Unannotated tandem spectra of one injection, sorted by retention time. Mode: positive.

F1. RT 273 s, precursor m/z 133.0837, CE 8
105.068; 100 / 130.062; 7

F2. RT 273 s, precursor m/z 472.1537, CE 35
121.058; 3 / 295.078; 9 / 308.125; 7 / 309.119; 3 / 310.102; 100 / 311.106; 35

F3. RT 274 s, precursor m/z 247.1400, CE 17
112.968; 4 / 113.973; 4 / 118.063; 15 / 132.970; 10 / 143.069; 3 / 144.078; 24 / 146.057; 98 / 147.061; 4
150.051; 3 / 170.057; 4 / 188.067; 100 / 189.070; 9 / 202.082; 4 / 247.143; 3

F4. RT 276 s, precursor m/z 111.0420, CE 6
111.022; 2 / 111.042; 100 / 111.078; 16

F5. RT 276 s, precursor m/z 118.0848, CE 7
117.053; 2 / 117.065; 1 / 118.063; 10 / 118.084; 100

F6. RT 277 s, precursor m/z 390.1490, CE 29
102.090; 58 / 109.062; 31 / 135.076; 37 / 216.886; 28 / 226.058; 30 / 241.082; 57 / 254.054; 34 / 260.069; 35
269.075; 100 / 270.077; 27 / 282.106; 35 / 282.854; 29 / 284.111; 33 / 285.116; 33 / 286.075; 38 / 295.051; 27
327.081; 50 / 390.149; 46

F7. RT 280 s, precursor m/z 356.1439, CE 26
222.050; 25 / 233.055; 24 / 241.119; 22 / 253.079; 38 / 257.070; 15 / 259.991; 38 / 263.062; 45 / 264.038; 16
265.045; 27 / 268.072; 39 / 285.107; 100 / 295.089; 31 / 296.120; 16 / 297.218; 20 / 299.084; 32 / 313.108; 26
340.073; 25 / 356.144; 68

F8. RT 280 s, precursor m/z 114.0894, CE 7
113.056; 1 / 113.962; 1 / 114.089; 100 / 114.126; 10

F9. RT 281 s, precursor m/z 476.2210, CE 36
107.048; 98 / 121.062; 35 / 143.047; 14 / 147.078; 15 / 164.100; 14 / 175.073; 25 / 194.115; 17 / 237.087; 30
239.103; 18 / 269.111; 33 / 270.110; 19 / 271.125; 25 / 286.145; 17 / 312.121; 13 / 314.131; 26 / 314.168; 100
315.171; 22 / 476.218; 78

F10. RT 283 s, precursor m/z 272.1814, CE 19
103.050; 6 / 107.046; 8 / 114.089; 8 / 115.036; 41 / 120.086; 7 / 123.114; 100 / 124.118; 7 / 133.048; 7
137.058; 8 / 140.139; 28 / 140.949; 7 / 141.145; 8 / 147.076; 5 / 147.115; 5 / 152.065; 7 / 231.070; 5
257.063; 7 / 272.181; 63

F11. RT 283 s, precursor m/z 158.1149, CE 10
100.028; 1 / 101.006; 1 / 102.055; 1 / 107.083; 1 / 112.110; 1 / 116.023; 1 / 128.058; 1 / 129.108; 1
131.083; 1 / 140.102; 1 / 158.115; 100

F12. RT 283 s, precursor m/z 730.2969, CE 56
109.027; 29 / 119.045; 20 / 149.057; 26 / 167.067; 100 / 177.053; 31 / 182.056; 29 / 191.063; 22 / 197.075; 15
265.080; 41 / 282.083; 12 / 296.097; 13 / 297.107; 73 / 339.122; 15 / 363.853; 24 / 430.126; 12 / 431.141; 20
461.138; 15 / 523.189; 16

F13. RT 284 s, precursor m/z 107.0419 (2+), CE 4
109.063; 100 / 111.040; 77

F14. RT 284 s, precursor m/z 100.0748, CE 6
100.018; 4 / 100.074; 100 / 100.111; 1

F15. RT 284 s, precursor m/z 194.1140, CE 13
101.055; 5 / 105.032; 9 / 107.047; 22 / 108.051; 7 / 110.067; 4 / 117.056; 4 / 117.993; 3 / 123.075; 3
135.042; 87 / 136.042; 12 / 136.992; 8 / 138.063; 12 / 139.072; 5 / 165.051; 4 / 165.067; 5 / 177.047; 4
177.088; 4 / 194.114; 100

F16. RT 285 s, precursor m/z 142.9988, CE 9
100.045; 62 / 100.084; 29 / 103.050; 100 / 115.050; 75 / 117.053; 25 / 126.069; 15 / 127.052; 48 / 128.059; 45

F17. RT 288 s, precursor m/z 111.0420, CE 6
110.059; 1 / 111.042; 100 / 111.078; 11

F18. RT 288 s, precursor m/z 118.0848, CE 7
102.034; 3 / 118.084; 100

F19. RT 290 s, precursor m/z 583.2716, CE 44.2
107.047; 11 / 137.058; 18 / 143.045; 44 / 151.110; 12 / 159.080; 10 / 161.054; 17 / 178.083; 62 / 179.050; 10
179.083; 12 / 190.082; 11 / 192.098; 100 / 211.068; 12 / 227.206; 13 / 238.094; 11 / 267.099; 10 / 373.137; 15
540.229; 17 / 583.274; 12

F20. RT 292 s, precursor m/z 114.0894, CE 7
113.067; 2 / 113.962; 1 / 114.089; 100 / 114.128; 1

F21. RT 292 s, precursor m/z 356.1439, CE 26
101.058; 46 / 123.039; 74 / 134.106; 47 / 175.092; 36 / 177.052; 92 / 192.099; 100 / 199.073; 63 / 235.073; 58
238.846; 30 / 251.065; 39 / 279.062; 87 / 281.074; 55 / 283.090; 75 / 285.109; 35 / 311.081; 60 / 312.124; 43
313.100; 55 / 325.079; 59

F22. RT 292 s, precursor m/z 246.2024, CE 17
102.089; 100 / 103.074; 3 / 123.115; 5 / 129.089; 6 / 188.066; 3 / 246.202; 52

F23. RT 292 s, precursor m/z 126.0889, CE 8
109.063; 14 / 111.025; 1 / 126.089; 100

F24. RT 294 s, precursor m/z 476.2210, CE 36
102.090; 23 / 107.048; 84 / 116.039; 25 / 151.070; 19 / 174.052; 22 / 175.069; 34 / 178.082; 40 / 192.098; 38
193.022; 19 / 197.040; 27 / 209.038; 19 / 237.090; 31 / 267.093; 42 / 268.100; 24 / 269.110; 21 / 297.132; 83
312.155; 20 / 314.171; 100

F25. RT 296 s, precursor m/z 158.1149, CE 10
105.064; 1 / 117.046; 1 / 119.025; 1 / 158.115; 100

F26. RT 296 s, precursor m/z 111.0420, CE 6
110.056; 4 / 111.042; 100 / 111.079; 2

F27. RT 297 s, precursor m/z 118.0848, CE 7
103.053; 3 / 118.084; 100

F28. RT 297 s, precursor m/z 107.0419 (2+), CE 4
105.070; 76 / 109.073; 43 / 109.097; 100

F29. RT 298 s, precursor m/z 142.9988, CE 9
100.957; 4 / 101.037; 9 / 102.031; 8 / 103.053; 5 / 111.040; 14 / 113.943; 7 / 115.050; 11 / 116.106; 10
126.088; 100 / 127.090; 16 / 128.062; 4

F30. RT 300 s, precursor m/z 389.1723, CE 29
102.090; 3 / 105.067; 4 / 106.072; 3 / 123.078; 2 / 126.053; 3 / 131.067; 1 / 165.083; 1 / 177.062; 3
185.022; 2 / 243.061; 1 / 253.079; 1 / 262.174; 1 / 285.068; 3 / 311.049; 1 / 311.104; 2 / 372.156; 1
387.220; 1 / 389.172; 100

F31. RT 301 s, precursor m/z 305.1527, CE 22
208.094; 1 / 305.152; 100

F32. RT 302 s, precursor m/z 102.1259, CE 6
102.045; 6 / 102.088; 9 / 102.126; 100 / 102.598; 2

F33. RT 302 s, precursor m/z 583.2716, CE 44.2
102.090; 11 / 137.058; 21 / 143.046; 21 / 151.072; 39 / 163.060; 11 / 175.070; 44 / 177.075; 18 / 178.083; 57
192.098; 100 / 193.101; 16 / 211.073; 20 / 223.067; 13 / 225.086; 11 / 237.090; 12 / 281.075; 18 / 296.097; 30
321.133; 13 / 507.171; 16

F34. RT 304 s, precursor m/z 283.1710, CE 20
107.045; 11 / 117.050; 20 / 133.083; 100 / 139.972; 20 / 147.040; 34 / 167.031; 59 / 179.101; 9 / 181.017; 19
189.085; 14 / 189.142; 21 / 194.069; 8 / 203.029; 19 / 214.088; 13 / 219.074; 17 / 223.108; 11 / 233.055; 13
237.085; 26 / 267.166; 30

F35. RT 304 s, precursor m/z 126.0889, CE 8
109.063; 1 / 126.089; 100

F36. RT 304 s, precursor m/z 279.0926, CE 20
111.040; 5 / 131.046; 1 / 139.031; 3 / 143.081; 1 / 159.114; 4 / 173.057; 1 / 175.074; 3 / 180.013; 1
192.099; 2 / 192.145; 2 / 194.112; 2 / 221.076; 2 / 239.079; 3 / 243.118; 10 / 260.957; 1 / 262.139; 3
279.092; 100

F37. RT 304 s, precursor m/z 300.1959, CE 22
107.046; 11 / 117.088; 8 / 133.084; 100 / 134.086; 7 / 137.055; 7 / 143.043; 6 / 147.078; 5 / 175.069; 6
177.066; 4 / 177.108; 22 / 184.827; 5 / 204.087; 5 / 223.082; 4 / 226.063; 3 / 243.070; 11 / 282.092; 4
283.170; 7 / 286.102; 3

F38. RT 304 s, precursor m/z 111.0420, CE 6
111.042; 100 / 111.079; 4

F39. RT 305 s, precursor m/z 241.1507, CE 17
108.944; 1 / 114.089; 2 / 114.982; 1 / 117.010; 1 / 125.093; 2 / 127.021; 4 / 128.105; 3 / 135.039; 2
148.942; 2 / 152.099; 1 / 168.099; 3 / 181.983; 2 / 182.898; 2 / 183.066; 1 / 196.092; 3 / 215.159; 1
224.115; 1 / 241.150; 100

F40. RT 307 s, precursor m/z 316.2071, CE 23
102.090; 100 / 106.947; 3 / 107.048; 10 / 108.051; 6 / 115.037; 5 / 123.114; 19 / 128.104; 3 / 270.112; 5
316.206; 8

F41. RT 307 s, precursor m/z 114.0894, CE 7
113.963; 2 / 114.009; 1 / 114.089; 100

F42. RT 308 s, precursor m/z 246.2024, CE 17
102.089; 29 / 106.084; 91 / 107.090; 4 / 120.084; 4 / 123.114; 4 / 129.990; 6 / 144.077; 4 / 146.058; 6
146.115; 98 / 147.117; 6 / 188.066; 5 / 190.139; 4 / 201.088; 3 / 246.202; 100

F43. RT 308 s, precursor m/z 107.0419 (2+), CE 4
105.064; 37 / 108.718; 29 / 109.061; 32 / 109.099; 100

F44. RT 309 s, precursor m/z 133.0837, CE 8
103.094; 67 / 105.030; 46 / 105.066; 84 / 106.033; 31 / 106.062; 58 / 107.050; 22 / 114.960; 100 / 115.050; 34

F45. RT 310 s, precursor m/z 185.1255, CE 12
125.105; 8 / 126.089; 100 / 127.021; 5 / 127.091; 10 / 143.115; 15 / 185.123; 14

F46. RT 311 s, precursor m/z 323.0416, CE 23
123.036; 6 / 128.060; 5 / 138.088; 6 / 151.049; 6 / 153.067; 8 / 163.066; 6 / 180.170; 7 / 212.100; 6
233.054; 7 / 236.078; 7 / 243.115; 52 / 267.023; 6 / 288.063; 6 / 291.133; 11 / 294.070; 8 / 309.096; 28
318.110; 12 / 323.041; 100

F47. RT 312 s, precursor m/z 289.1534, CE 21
119.048; 57 / 125.097; 45 / 143.050; 45 / 148.055; 92 / 149.091; 48 / 169.076; 62 / 211.073; 57 / 212.141; 40
225.086; 95 / 229.152; 43 / 235.132; 40 / 237.087; 53 / 239.101; 71 / 249.090; 57 / 260.103; 44 / 265.115; 80
271.165; 100 / 274.115; 58

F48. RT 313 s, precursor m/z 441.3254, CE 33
102.089; 100 / 123.115; 16 / 128.103; 12 / 140.141; 13 / 184.166; 4 / 197.059; 3 / 441.322; 5

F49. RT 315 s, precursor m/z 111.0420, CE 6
110.055; 4 / 111.042; 100 / 111.089; 3

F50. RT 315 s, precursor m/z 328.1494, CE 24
107.047; 15 / 109.024; 7 / 137.022; 9 / 145.063; 8 / 251.063; 17 / 253.080; 8 / 255.095; 11 / 265.082; 21
268.066; 9 / 283.091; 100 / 283.125; 9 / 285.104; 21 / 297.089; 10 / 297.106; 10 / 298.102; 9 / 312.114; 22
313.121; 13 / 328.147; 48

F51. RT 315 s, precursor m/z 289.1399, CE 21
123.113; 84 / 152.057; 95 / 175.077; 100 / 176.067; 98 / 187.063; 68 / 196.083; 75 / 201.081; 58 / 202.085; 86
211.070; 72 / 212.076; 96 / 227.105; 68 / 235.073; 60 / 243.091; 69 / 245.088; 67 / 255.134; 60 / 264.094; 58
276.065; 61 / 282.107; 73

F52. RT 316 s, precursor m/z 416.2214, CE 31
101.020; 5 / 102.088; 19 / 103.092; 5 / 110.092; 4 / 115.036; 31 / 116.039; 7 / 123.114; 67 / 124.119; 6
145.047; 21 / 159.062; 32 / 160.065; 4 / 176.089; 4 / 202.103; 33 / 203.106; 5 / 216.119; 100 / 217.121; 10
242.134; 5 / 284.181; 4

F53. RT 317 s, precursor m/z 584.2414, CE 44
123.041; 6 / 143.046; 11 / 148.055; 6 / 155.068; 8 / 192.096; 6 / 211.070; 6 / 225.091; 8 / 235.077; 8
241.119; 5 / 248.801; 5 / 263.064; 19 / 277.080; 5 / 281.076; 89 / 296.099; 100 / 297.105; 7 / 431.101; 5
479.163; 8 / 507.162; 10

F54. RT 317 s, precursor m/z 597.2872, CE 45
137.057; 17 / 143.047; 11 / 151.072; 23 / 160.074; 6 / 175.071; 28 / 177.076; 9 / 178.082; 19 / 190.082; 8
192.099; 100 / 195.071; 6 / 207.078; 6 / 211.068; 9 / 213.086; 7 / 249.085; 9 / 254.111; 10 / 310.097; 8
554.244; 14 / 597.284; 7

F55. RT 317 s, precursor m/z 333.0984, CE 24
119.082; 2 / 121.097; 1 / 123.114; 2 / 147.090; 2 / 153.086; 2 / 159.076; 3 / 176.019; 1 / 188.104; 1
193.056; 2 / 198.926; 2 / 213.085; 2 / 214.161; 1 / 215.099; 1 / 219.070; 1 / 230.042; 36 / 231.044; 1
243.095; 2 / 333.099; 100

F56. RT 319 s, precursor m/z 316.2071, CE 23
102.090; 100 / 103.092; 8 / 106.946; 4 / 107.047; 8 / 115.035; 6 / 122.065; 4 / 123.114; 25 / 137.054; 3
238.084; 4 / 270.113; 4 / 298.267; 5 / 316.206; 8

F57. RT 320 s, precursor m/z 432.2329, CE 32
103.035; 5 / 105.068; 100 / 106.071; 16 / 111.041; 4 / 119.082; 13 / 121.062; 56 / 122.065; 9 / 131.084; 3
136.120; 4 / 168.067; 4 / 175.085; 4 / 268.100; 3

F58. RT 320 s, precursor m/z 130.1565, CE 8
116.061; 1 / 130.156; 100

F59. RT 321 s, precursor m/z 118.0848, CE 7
115.050; 1 / 118.085; 100

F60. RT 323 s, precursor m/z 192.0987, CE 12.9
105.067; 2 / 133.060; 2 / 148.074; 4 / 149.080; 5 / 177.075; 45 / 178.078; 3 / 192.099; 100

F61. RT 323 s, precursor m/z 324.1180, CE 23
142.070; 3 / 145.095; 3 / 159.113; 3 / 179.082; 9 / 222.090; 4 / 265.105; 5 / 266.112; 5 / 281.099; 12
287.140; 3 / 294.071; 21 / 296.123; 5 / 309.094; 100 / 310.064; 3 / 310.098; 11 / 311.073; 7 / 311.110; 60
324.118; 69

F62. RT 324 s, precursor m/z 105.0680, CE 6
103.051; 5 / 105.068; 100

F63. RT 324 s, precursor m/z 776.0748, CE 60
177.051; 13 / 227.103; 23 / 306.106; 19 / 319.135; 13 / 332.124; 21 / 335.139; 33 / 349.146; 26 / 350.159; 21
503.173; 14 / 516.169; 16 / 532.201; 17 / 534.220; 52 / 545.237; 21 / 546.219; 58 / 547.224; 22 / 549.236; 17
577.261; 100 / 578.263; 43

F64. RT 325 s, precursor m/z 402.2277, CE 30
103.037; 100 / 105.067; 46 / 107.045; 16 / 108.037; 20 / 111.041; 17 / 119.047; 27 / 121.062; 33 / 121.097; 20
123.117; 13 / 133.084; 28 / 149.091; 16 / 152.068; 15 / 189.042; 37 / 279.074; 15 / 293.074; 14 / 315.079; 32
342.131; 19 / 378.126; 19

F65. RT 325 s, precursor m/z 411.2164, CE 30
100.046; 10 / 107.067; 8 / 111.041; 100 / 112.044; 7 / 113.057; 8 / 125.057; 14 / 129.052; 16 / 131.066; 8
133.082; 33 / 155.068; 8 / 162.123; 8 / 163.142; 6 / 167.103; 10 / 191.088; 7 / 230.134; 12 / 261.827; 7
397.142; 8 / 409.151; 9

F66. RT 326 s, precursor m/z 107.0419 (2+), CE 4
109.066; 82 / 109.100; 100 / 111.040; 64

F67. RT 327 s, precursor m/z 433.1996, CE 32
105.068; 100 / 106.071; 5 / 111.042; 5 / 119.047; 13 / 121.063; 38 / 129.051; 9 / 433.197; 100

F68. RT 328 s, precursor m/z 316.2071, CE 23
102.089; 30 / 107.024; 8 / 115.037; 28 / 122.065; 5 / 123.116; 13 / 133.084; 7 / 144.061; 7 / 151.049; 8
151.073; 5 / 158.076; 6 / 159.063; 38 / 174.084; 3 / 176.087; 23 / 177.089; 6 / 184.164; 5 / 216.119; 100
217.120; 7 / 316.205; 22

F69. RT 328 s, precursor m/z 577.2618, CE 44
294.109; 20 / 295.111; 25 / 309.128; 20 / 320.123; 20 / 332.124; 13 / 333.129; 21 / 333.152; 13 / 335.135; 62
338.151; 18 / 350.155; 12 / 514.188; 16 / 516.170; 24 / 520.205; 15 / 530.186; 30 / 534.226; 12 / 546.218; 55
548.236; 20 / 577.264; 100

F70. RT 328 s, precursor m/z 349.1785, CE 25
137.058; 1 / 149.090; 1 / 214.090; 1 / 217.877; 1 / 227.064; 1 / 288.088; 1 / 349.178; 100

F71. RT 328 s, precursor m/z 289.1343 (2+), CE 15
110.067; 6 / 174.576; 6 / 175.079; 9 / 175.580; 7 / 182.543; 6 / 204.060; 7 / 211.068; 8 / 225.085; 10
227.069; 6 / 230.038; 6 / 258.090; 10 / 259.099; 7 / 273.609; 17 / 274.618; 17 / 289.134; 100 / 346.090; 6
534.215; 36 / 535.220; 12

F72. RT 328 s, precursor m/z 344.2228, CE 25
133.084; 57 / 192.085; 6 / 208.081; 8 / 220.081; 12 / 223.066; 8 / 234.058; 7 / 237.088; 10 / 238.090; 32
248.075; 12 / 265.082; 28 / 266.085; 85 / 267.091; 11 / 282.082; 12 / 283.087; 24 / 284.090; 6 / 297.108; 15
298.110; 100 / 299.116; 10

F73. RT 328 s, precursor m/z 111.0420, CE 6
110.073; 1 / 111.011; 1 / 111.042; 100 / 111.078; 3

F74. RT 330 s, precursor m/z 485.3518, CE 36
102.090; 100 / 103.092; 6 / 123.115; 15 / 184.166; 3 / 302.189; 9

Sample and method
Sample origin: Homo sapiens
Instrument: Agilent 6550 QTOF
Clinical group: unexplained infertility
Material: follicular fluid
Method: RPLC positive mode
Sample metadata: fertility status: UI; sample source: Follicular fluid
Project: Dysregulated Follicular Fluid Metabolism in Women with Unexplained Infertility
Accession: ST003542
